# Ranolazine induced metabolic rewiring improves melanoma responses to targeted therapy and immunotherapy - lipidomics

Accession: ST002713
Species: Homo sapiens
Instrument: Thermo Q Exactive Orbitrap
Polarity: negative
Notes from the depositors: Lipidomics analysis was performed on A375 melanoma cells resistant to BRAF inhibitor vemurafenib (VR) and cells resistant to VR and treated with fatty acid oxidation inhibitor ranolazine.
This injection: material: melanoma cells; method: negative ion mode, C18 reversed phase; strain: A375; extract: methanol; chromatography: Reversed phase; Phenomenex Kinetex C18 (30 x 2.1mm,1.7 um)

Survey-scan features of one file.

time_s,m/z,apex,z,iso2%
66,385.1869,6.4e3,-,-
66,251.2017,6.1e3,-,-
67,237.9731,1.9e4,-,-
67,287.9945,7.1e3,-,-
67,174.1128,6.1e3,-,-
67,180.8551,5.0e3,-,-
67,232.9753,2.4e4,-,-
67,239.0670,1.2e4,-,-
67,299.0444,8.1e3,-,-
67,389.2184,6.5e3,-,-
67,194.0817,6.4e3,-,-
67,231.9784,5.6e3,-,-
68,344.2444,8.6e3,-,-
68,297.1710,7.0e3,-,-
68,162.0664,6.7e3,-,-
68,471.2596,5.8e3,-,-
68,191.9832,9.7e4,-,-
68,166.0978,8.0e3,-,-
68,318.9742,6.2e3,-,-
69,398.9821,6.9e3,-,-
69,297.2800,6.0e3,-,-
69,459.2242,5.5e3,-,-
69,375.2027,8.5e3,-,-
69,370.9229,1.4e4,-,-
69,228.1685,8.9e3,-,-
69,411.9359,7.9e3,-,-
70,218.9987,8.4e3,-,-
70,431.3012,6.5e3,-,-
70,289.0871,7.7e3,-,-
71,317.1971,7.3e3,-,-
71,359.2078,7.2e3,-,-
71,375.1663,6.5e3,-,-
71,369.1918,6.4e3,-,-
71,399.2027,7.9e3,-,-
71,228.1603,7.3e3,-,-
71,223.1338,1.6e4,-,-
71,281.1397,7.5e3,-,-
71,234.9876,7.5e3,-,-
71,251.1290,7.0e3,-,-
71,299.0444,6.9e3,-,-
